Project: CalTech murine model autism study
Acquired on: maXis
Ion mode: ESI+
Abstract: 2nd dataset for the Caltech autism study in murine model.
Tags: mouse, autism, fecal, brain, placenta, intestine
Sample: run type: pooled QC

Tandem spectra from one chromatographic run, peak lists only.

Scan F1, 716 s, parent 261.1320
over 10%: 261.132 233.878 189.096
up to 10%: 243.867 215.889 203.178 192.876 177.085 137.096 127.079

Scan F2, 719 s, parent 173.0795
over 10%: 173.077 151.940
up to 10%: 136.023 130.062

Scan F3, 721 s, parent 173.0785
over 10%: 173.080
up to 10%: 148.993 133.077 130.065 110.978

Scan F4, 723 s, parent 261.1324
over 10%: 261.129
up to 10%: 243.880 238.882 236.891 220.129 215.889 195.007 192.874 174.068 164.074

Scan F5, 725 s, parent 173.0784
over 10%: 173.079 133.932
up to 10%: 171.104 133.973 132.105 112.076 101.108

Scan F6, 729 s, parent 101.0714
over 10%: 101.072
up to 10%: 92.502

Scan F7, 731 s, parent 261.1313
over 10%: 261.131 198.964 116.968 80.949
up to 10%: 164.107 149.988

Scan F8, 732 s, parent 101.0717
over 10%: 101.072
up to 10%: 89.002

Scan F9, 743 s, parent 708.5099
over 10%: 708.510 706.777 664.453 663.452 608.399 607.391 552.334 551.329 495.266 439.205

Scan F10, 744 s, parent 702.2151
over 10%: 445.121 429.091 372.106 371.103 355.071 299.063 297.085 285.011 225.044 223.065

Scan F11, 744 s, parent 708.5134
over 10%: 708.511 664.454 663.454 608.396 607.391 551.328 495.266 439.204 373.096 184.075

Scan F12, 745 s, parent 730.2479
over 10%: 686.442 685.437 184.074
up to 10%: 730.237 727.473 687.444 667.529 185.078

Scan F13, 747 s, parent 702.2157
over 10%: 445.122 429.089 371.102 359.032 355.071 297.083 285.009 281.049 225.044 223.066

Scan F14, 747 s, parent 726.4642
over 10%: 686.441 685.436
up to 10%: 687.451 495.262

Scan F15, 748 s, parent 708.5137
over 10%: 708.512 664.462 663.454 608.393 607.391 552.332 551.330 496.271 495.268 439.203

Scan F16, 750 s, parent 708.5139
over 10%: 708.511 664.462 663.454 608.397 607.393 551.329 496.268 495.265 439.205 383.141

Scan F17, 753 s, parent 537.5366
over 10%: 537.540 299.303 283.281 282.281 281.297
up to 10%: 300.304

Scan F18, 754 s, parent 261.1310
over 10%: 261.133
up to 10%: 210.882 206.117 172.115 164.105 135.002 113.058

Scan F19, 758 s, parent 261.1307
over 10%: 261.130
up to 10%: 245.159 237.953 174.103 143.905

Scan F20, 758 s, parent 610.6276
over 10%: 566.573 565.569 327.340 310.314 299.309 282.279 281.298
up to 10%: 328.339 311.317 309.330

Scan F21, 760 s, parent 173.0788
over 10%: 173.078 114.096
up to 10%: 151.943 130.060

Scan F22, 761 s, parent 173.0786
over 10%: 173.077 130.063
up to 10%: 156.104 151.936 87.042

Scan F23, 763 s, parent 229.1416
over 10%: 229.142 174.080 130.093
up to 10%: 211.130 187.983 184.891 163.965 83.085

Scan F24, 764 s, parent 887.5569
over 10%: 629.553 628.540 627.533 625.518 341.307 305.980 283.023 203.175 184.074
up to 10%: 887.565

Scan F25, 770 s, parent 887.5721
over 10%: 629.545 628.544 627.534 341.306 283.017 184.074
up to 10%: 887.563 885.535 625.516 607.563

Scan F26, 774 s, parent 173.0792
over 10%: 173.077 151.946 133.929 130.062 128.144
up to 10%: 134.081 90.972

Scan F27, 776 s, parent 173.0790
over 10%: 173.077
up to 10%: 139.966 133.928 130.059 128.109 117.044 116.968 92.904 87.044

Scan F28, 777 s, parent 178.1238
over 10%: 178.124 119.050
up to 10%: 153.935 136.093 135.928

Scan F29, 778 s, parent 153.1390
over 10%: 153.139
up to 10%: 96.085

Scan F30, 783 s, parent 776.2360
over 10%: 445.118 429.090 371.105 357.070 355.074 339.296 299.063 281.053 225.041 223.064

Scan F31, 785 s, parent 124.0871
over 10%: 124.088
up to 10%: 115.963

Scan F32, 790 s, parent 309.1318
over 10%: 309.128 307.179 270.917 267.055 151.013 107.960 80.948
up to 10%: 278.856 232.054 184.892

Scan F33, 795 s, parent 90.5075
over 10%: 88.005 79.002
up to 10%: 89.004

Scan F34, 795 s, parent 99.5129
over 10%: 98.004 97.010 89.002 88.005 78.999
up to 10%: 93.952 90.005

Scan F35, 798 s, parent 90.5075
over 10%: 88.004 87.006 78.999
up to 10%: 89.004 79.035

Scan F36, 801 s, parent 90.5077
over 10%: 88.005 87.005 77.999
up to 10%: 88.999 88.023 79.997 78.999

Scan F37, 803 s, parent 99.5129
over 10%: 98.006 97.010 96.011 95.011 90.010 88.003 87.004 83.996 79.019 78.000

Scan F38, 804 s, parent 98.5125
over 10%: 97.010 96.011 95.013 88.000 87.039 87.004 86.006

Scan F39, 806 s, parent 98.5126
over 10%: 96.011 88.003 87.005
up to 10%: 96.040 95.033 95.013 90.948 86.025 86.005 77.002

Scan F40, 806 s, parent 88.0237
over 10%: 86.003 82.999 77.996

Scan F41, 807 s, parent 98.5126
over 10%: 97.011 96.010 95.011 88.004 87.004 86.007 77.999
up to 10%: 86.871 82.997

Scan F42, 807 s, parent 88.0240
over 10%: 88.023 86.009 82.996 78.000

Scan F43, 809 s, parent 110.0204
over 10%: 99.014 96.010 87.005 78.000
up to 10%: 110.022 98.015 97.009 95.013 90.009 86.008

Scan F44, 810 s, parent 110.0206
over 10%: 99.014 96.010 87.005 77.999
up to 10%: 99.948 98.015 86.006

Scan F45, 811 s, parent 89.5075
over 10%: 87.005 77.999
up to 10%: 86.007

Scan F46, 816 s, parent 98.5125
over 10%: 96.010 95.013 87.005 86.007 77.999
up to 10%: 90.948 88.006

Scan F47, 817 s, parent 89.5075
over 10%: 87.004 86.007 78.000

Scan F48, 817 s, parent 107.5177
over 10%: 104.008 100.012 97.991 97.957 95.993 95.013 88.952 87.004 86.008

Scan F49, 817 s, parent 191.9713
over 10%: 191.971 174.982 173.988 173.962 168.950 167.014 150.940 142.954 135.046 131.957

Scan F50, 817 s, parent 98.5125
over 10%: 96.009 87.005 77.999
up to 10%: 97.009 95.013 90.948

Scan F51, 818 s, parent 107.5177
over 10%: 99.953 98.930 97.993 93.020 86.977 86.009 79.019 77.999

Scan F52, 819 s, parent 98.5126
over 10%: 96.010 87.005 77.999
up to 10%: 86.008

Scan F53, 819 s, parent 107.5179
over 10%: 103.931 100.942 99.010 97.951 95.014 91.026 88.023 86.007 84.016

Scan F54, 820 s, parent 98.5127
over 10%: 96.010 87.005 77.999
up to 10%: 97.010 95.012 90.949

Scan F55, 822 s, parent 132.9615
over 10%: 132.960 121.965 114.967 113.963 109.019 100.016 99.957 90.950 90.904 86.097

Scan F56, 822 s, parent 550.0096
over 10%: 527.491 526.996 115.960
up to 10%: 527.997 526.498 491.336 366.439 308.781 300.913 133.969

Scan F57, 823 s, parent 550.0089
over 10%: 527.996 527.495 526.994 115.959
up to 10%: 538.499 536.992 525.978 494.884 465.922 131.976

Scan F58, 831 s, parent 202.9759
over 10%: 185.990 180.982 178.975 160.965 158.987 141.959 134.981 121.967 116.972 115.981

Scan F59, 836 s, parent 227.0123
over 10%: 186.985 185.981 176.021 163.939 158.011 157.990 143.998 131.974 113.964 98.976

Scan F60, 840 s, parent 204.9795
over 10%: 193.986 181.985 176.986 175.976 158.975 145.965 142.956 132.959 123.965 121.964

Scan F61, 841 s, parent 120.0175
over 10%: 117.014 113.964 112.981 108.016 99.009
up to 10%: 118.014 115.960 97.006 89.966 88.003

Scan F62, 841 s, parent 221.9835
over 10%: 221.980 200.003 182.991 159.969 158.016 157.973 155.980 141.961 131.972 116.974

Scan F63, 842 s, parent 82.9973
over 10%: 82.998 79.022 78.003

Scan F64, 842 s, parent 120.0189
over 10%: 117.018 113.965 112.982 111.970 111.887 110.915 109.014 108.017 99.011 97.018

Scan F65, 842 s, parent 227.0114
over 10%: 205.000 203.996 185.984 184.989 158.013 140.002 125.986 117.980 113.964 98.975

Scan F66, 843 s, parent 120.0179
over 10%: 117.016 114.959 113.964 108.016 99.956
up to 10%: 118.014 111.969 105.941 89.965

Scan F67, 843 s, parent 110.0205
over 10%: 99.013 98.014 96.010 87.005 77.999
up to 10%: 110.021 95.012 86.008 82.997

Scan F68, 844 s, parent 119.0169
over 10%: 115.988 113.965 112.974 108.038 108.015 76.934
up to 10%: 117.015 107.010 105.955 96.010

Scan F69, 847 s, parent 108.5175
over 10%: 99.946 96.010 87.005 86.006 77.002
up to 10%: 107.013 105.014 95.981 95.011 78.000

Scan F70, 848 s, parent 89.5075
over 10%: 87.005 77.999
up to 10%: 86.007

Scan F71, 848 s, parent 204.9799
over 10%: 194.992 183.025 181.978 176.983 163.020 162.971 158.969 154.041 132.958 121.967

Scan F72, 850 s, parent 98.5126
over 10%: 96.010 87.005 86.006 78.000
up to 10%: 90.952

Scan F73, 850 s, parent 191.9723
over 10%: 191.973 174.968 173.960 172.974 168.947 158.938 150.970 149.963 133.964 132.959

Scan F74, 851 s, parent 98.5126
over 10%: 96.010 87.005 78.000
up to 10%: 88.007 82.998

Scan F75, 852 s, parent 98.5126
over 10%: 96.011 90.948 87.005 86.007 82.998 78.000

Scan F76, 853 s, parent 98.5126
over 10%: 96.009 90.948 87.004
up to 10%: 88.005 87.099 86.009 82.994 78.000

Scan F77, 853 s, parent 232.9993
over 10%: 209.987 208.976 192.984 192.962 191.976 190.995 173.970 150.936 148.979 132.960

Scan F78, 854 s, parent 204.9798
over 10%: 193.990 183.029 182.998 181.994 176.986 175.977 158.977 150.971 144.002 121.967

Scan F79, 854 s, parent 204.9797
over 10%: 204.981 194.990 183.022 176.986 175.975 165.018 149.955 145.972 132.961 121.966

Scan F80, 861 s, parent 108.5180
over 10%: 105.014 97.953 96.008 87.004

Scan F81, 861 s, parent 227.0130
over 10%: 176.025 158.015 157.992 143.959 140.003 134.995 131.973 116.993 113.966 98.977

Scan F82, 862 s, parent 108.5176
over 10%: 98.017 97.969 88.007 87.003 86.006 77.004

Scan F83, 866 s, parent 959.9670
over 10%: 959.967 922.020 836.458 806.294 690.780 687.294 580.530 561.725 550.379 508.927

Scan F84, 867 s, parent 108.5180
over 10%: 99.945 87.005 86.008 77.003

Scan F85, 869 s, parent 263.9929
over 10%: 222.983 221.980 209.988 191.979 176.987 175.980 162.990 150.964 149.963 132.957

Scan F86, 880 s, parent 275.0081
over 10%: 251.991 233.987 232.994 214.989 209.982 191.973 173.962 150.969 142.952 132.959

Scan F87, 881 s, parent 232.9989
over 10%: 214.991 210.954 209.981 191.973 190.966 188.990 173.964 150.965 132.961 113.962

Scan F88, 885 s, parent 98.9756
over 10%: 98.976
up to 10%: 96.009 90.507 89.509 88.325 77.991

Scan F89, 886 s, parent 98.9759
over 10%: 98.976 97.012 87.004
up to 10%: 97.077

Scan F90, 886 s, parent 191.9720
over 10%: 191.972 179.050 173.964 151.957 150.968 146.023 132.959 118.977 114.949 101.006

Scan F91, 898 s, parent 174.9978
over 10%: 159.006 155.975 150.970 142.956 132.959 129.993 116.985 111.985 98.977 90.948

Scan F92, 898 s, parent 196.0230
over 10%: 173.986 171.989 155.974 150.970 132.959 111.985 90.949
up to 10%: 194.117 129.997 98.976

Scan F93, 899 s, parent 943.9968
over 10%: 943.990
up to 10%: 925.311 886.413 872.594 847.670 839.777 829.440 574.720 443.748 233.147

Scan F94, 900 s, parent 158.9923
over 10%: 151.973 150.969 135.001 126.968 116.986 98.976
up to 10%: 152.967 117.990 115.987 97.970
